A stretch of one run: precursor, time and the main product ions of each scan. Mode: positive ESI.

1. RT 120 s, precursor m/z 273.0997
91.0546 (36), 97.9913 (9), 124.0073 (7), 142.0166 (10), 160.0274 (23), 178.0389 (7), 185.0192 (8), 198.9313 (16), 203.0327 (11), 205.0373 (6), 216.9418 (16), 218.0475 (8), 221.0440 (13), 234.9509 (100), 236.0578 (7), 237.0922 (7), 252.9620 (25), 259.0734 (7)

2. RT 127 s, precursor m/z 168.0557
84.9606 (100), 85.9616 (5), 91.0547 (9), 102.9711 (23), 118.9973 (5), 133.9807 (5), 138.9888 (5), 142.0197 (9), 160.0276 (6), 163.0286 (4)

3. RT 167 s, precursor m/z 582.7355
70.0674 (3), 259.0879 (4), 299.0798 (4), 337.1051 (5), 407.1893 (72), 408.1917 (9), 568.7358 (4), 569.2492 (3), 569.7495 (4), 574.7504 (3), 582.7376 (100)

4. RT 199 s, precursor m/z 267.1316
84.0812 (4), 103.0552 (4), 130.0624 (4), 131.0480 (14), 134.0961 (100), 135.0995 (9), 151.0755 (11), 161.1080 (18), 162.0910 (22), 163.0747 (8), 191.0712 (9), 197.1284 (12), 243.0511 (4)

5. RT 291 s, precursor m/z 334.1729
98.9763 (6), 105.0331 (40), 106.0366 (7), 145.0503 (5), 147.1165 (6), 149.0593 (100), 149.0927 (6), 150.0641 (18), 187.1468 (5), 194.9521 (6), 220.1289 (5), 232.9283 (8), 237.1491 (14), 246.1565 (9), 250.9400 (12), 290.9055 (6), 294.9131 (13), 308.9040 (10)

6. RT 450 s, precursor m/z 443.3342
179.0672 (5), 250.9422 (4), 389.1676 (4), 443.3328 (100)

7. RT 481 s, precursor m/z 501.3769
158.9614 (6), 301.8842 (5), 322.8688 (12), 420.8196 (5), 501.3767 (100)

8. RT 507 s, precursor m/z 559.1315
220.9359 (5), 240.9192 (7), 288.9218 (5), 330.8795 (4), 400.8383 (5), 450.8308 (4), 498.7978 (4), 559.1329 (100)

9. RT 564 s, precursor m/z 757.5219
117.0926 (5), 175.1362 (4), 226.9512 (11), 757.5203 (100)

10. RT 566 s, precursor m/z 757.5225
158.9639 (6), 175.1328 (6), 216.9233 (6), 226.9536 (18), 757.5175 (100)

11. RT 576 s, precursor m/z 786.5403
226.9530 (14), 308.9042 (5), 398.8795 (6), 416.8839 (5), 420.8579 (10), 466.8603 (6), 488.8445 (7), 534.8458 (7), 540.7874 (4), 558.7993 (11), 559.7981 (4), 574.8403 (4), 580.7888 (5), 648.7780 (5), 786.5365 (100)

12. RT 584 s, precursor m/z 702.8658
158.9646 (14), 226.9516 (100), 294.9418 (5), 362.9269 (11), 430.9159 (6)

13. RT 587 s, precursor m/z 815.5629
117.0916 (5), 158.9629 (6), 226.9529 (17), 337.1065 (4), 815.5617 (100)

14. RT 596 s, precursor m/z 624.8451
90.9763 (4), 158.9639 (7), 216.9236 (10), 226.9521 (14), 540.0087 (8), 621.4147 (5), 622.0281 (100), 623.0320 (16)

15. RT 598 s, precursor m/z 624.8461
158.9631 (7), 216.9228 (15), 226.9513 (21), 540.0040 (11), 621.4214 (5), 622.0281 (100), 623.0289 (15)

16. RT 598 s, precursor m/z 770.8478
90.9738 (4), 158.9640 (18), 226.9507 (100), 362.9268 (26), 430.9162 (18)

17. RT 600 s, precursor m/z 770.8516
90.9772 (8), 158.9656 (20), 226.9510 (100), 294.9366 (6), 362.9266 (20), 430.9152 (7), 498.8978 (5)

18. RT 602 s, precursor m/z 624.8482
90.9773 (4), 158.9639 (7), 216.9222 (11), 218.9189 (5), 226.9514 (21), 477.9879 (6), 540.0038 (10), 622.0306 (100), 623.0304 (12)

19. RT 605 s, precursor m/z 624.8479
90.9771 (7), 158.9633 (10), 216.9227 (14), 226.9511 (25), 477.9846 (4), 540.0013 (8), 621.4135 (6), 622.0286 (100), 623.0322 (18)

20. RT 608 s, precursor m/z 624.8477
90.9770 (9), 158.9631 (11), 216.9224 (20), 218.9184 (7), 226.9507 (27), 352.8980 (5), 540.0040 (13), 621.4214 (7), 622.0280 (100), 622.4211 (5), 623.0312 (12)

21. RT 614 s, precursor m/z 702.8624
90.9782 (5), 158.9645 (29), 226.9507 (100), 294.9393 (5), 362.9240 (19), 430.9134 (8)

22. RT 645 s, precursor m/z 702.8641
90.9775 (7), 158.9643 (22), 226.9515 (100), 227.9552 (5), 294.9394 (8), 362.9266 (15), 430.9138 (7)

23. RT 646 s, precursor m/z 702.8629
90.9758 (6), 158.9642 (20), 226.9511 (100), 294.9402 (7), 362.9265 (14), 430.9154 (5)

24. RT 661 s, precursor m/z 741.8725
90.9771 (16), 129.9874 (18), 158.9634 (16), 197.9763 (7), 200.9550 (11), 216.9226 (6), 226.9147 (6), 226.9503 (100), 227.9516 (5), 265.9621 (82), 266.9682 (9), 333.9495 (6), 362.9286 (11), 401.9368 (11), 469.9259 (6)

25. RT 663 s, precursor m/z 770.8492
158.9636 (14), 226.9513 (100), 294.9399 (6), 362.9264 (23), 430.9154 (15)

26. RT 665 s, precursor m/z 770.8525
90.9768 (5), 158.9635 (17), 226.9515 (100), 294.9386 (8), 362.9258 (28), 430.9142 (10)

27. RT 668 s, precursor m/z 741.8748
90.9778 (13), 129.9872 (19), 158.9643 (31), 197.9749 (9), 200.9538 (14), 226.9504 (100), 265.9629 (99), 268.9633 (9), 294.9401 (6), 333.9548 (7), 336.9193 (5), 362.9266 (10), 401.9409 (14), 469.9219 (7)

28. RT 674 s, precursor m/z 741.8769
90.9777 (7), 129.9865 (21), 158.9634 (21), 197.9742 (14), 200.9515 (16), 226.9506 (88), 227.9539 (5), 265.9618 (100), 266.9653 (7), 362.9262 (12), 401.9398 (25), 430.9230 (5), 469.9267 (9)

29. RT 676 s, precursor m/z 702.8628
90.9780 (7), 158.9646 (18), 226.9511 (100), 294.9388 (5), 362.9254 (15), 430.9147 (6)

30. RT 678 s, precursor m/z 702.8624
90.9763 (6), 158.9645 (27), 226.9507 (100), 227.9548 (4), 294.9383 (6), 362.9260 (14), 430.9127 (5)

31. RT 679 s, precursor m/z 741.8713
129.9888 (21), 158.9635 (30), 197.9742 (21), 200.9547 (8), 226.9513 (93), 227.9532 (8), 228.9556 (5), 265.9620 (100), 362.9269 (15), 401.9368 (19), 430.9133 (9), 469.9226 (6)

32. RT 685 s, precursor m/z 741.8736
90.9792 (7), 129.9878 (14), 158.9632 (25), 197.9729 (5), 226.9508 (77), 265.9610 (100), 266.9582 (6), 333.9478 (8), 336.9263 (6), 362.9231 (12), 401.9378 (14), 430.9167 (6), 469.9325 (7)

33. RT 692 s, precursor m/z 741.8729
129.9877 (16), 158.9656 (15), 197.9790 (10), 200.9519 (6), 226.9512 (64), 265.9626 (100), 266.9637 (7), 294.9410 (8), 362.9235 (12), 401.9351 (11), 430.9144 (4), 469.9254 (6)

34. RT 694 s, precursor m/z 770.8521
90.9787 (5), 158.9644 (17), 226.9515 (100), 294.9365 (7), 362.9269 (21), 430.9121 (12)

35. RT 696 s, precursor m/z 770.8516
158.9631 (17), 226.9514 (100), 294.9394 (7), 362.9263 (20), 430.9139 (13)

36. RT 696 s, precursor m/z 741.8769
90.9784 (10), 129.9888 (31), 158.9637 (25), 197.9760 (14), 200.9525 (14), 226.9089 (8), 226.9511 (96), 265.9615 (100), 266.9605 (5), 294.9388 (5), 333.9501 (7), 362.9300 (13), 401.9378 (19), 469.9238 (5)

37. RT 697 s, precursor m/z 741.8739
90.9758 (7), 129.9876 (20), 158.9643 (24), 197.9754 (4), 200.9499 (7), 226.9514 (70), 265.9610 (100), 336.9294 (6), 362.9286 (13), 401.9373 (15), 430.9129 (4), 724.4879 (5)

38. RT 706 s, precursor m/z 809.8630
90.9811 (5), 129.9859 (10), 158.9635 (12), 197.9720 (5), 226.9517 (100), 265.9619 (97), 266.9690 (5), 294.9422 (6), 362.9263 (14), 401.9353 (25), 430.9121 (8), 469.9221 (16), 470.9391 (6)

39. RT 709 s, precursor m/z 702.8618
158.9640 (19), 226.9506 (100), 294.9375 (6), 362.9243 (14), 430.9108 (6)

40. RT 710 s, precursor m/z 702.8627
90.9769 (8), 158.9642 (20), 226.9514 (100), 227.9558 (5), 294.9388 (7), 362.9254 (14), 430.9158 (7)

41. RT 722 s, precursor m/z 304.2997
80.0515 (18), 304.3001 (100)

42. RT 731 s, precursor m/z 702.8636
90.9773 (7), 158.9642 (21), 226.9511 (100), 294.9386 (5), 362.9260 (17), 430.9140 (7)

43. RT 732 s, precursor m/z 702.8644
90.9776 (5), 158.9640 (19), 226.9512 (100), 294.9385 (5), 362.9262 (16), 430.9146 (8)

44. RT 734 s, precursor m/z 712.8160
90.9762 (10), 158.9643 (31), 220.9351 (6), 226.9520 (100), 236.9082 (6), 288.9210 (14), 304.8958 (14), 306.8922 (8), 478.8213 (10), 479.8273 (4), 484.7626 (4)

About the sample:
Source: Homo sapiens
Acquired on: impact
Method: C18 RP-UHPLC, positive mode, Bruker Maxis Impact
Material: Urine
Clinical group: non-type 1 diabetes
Data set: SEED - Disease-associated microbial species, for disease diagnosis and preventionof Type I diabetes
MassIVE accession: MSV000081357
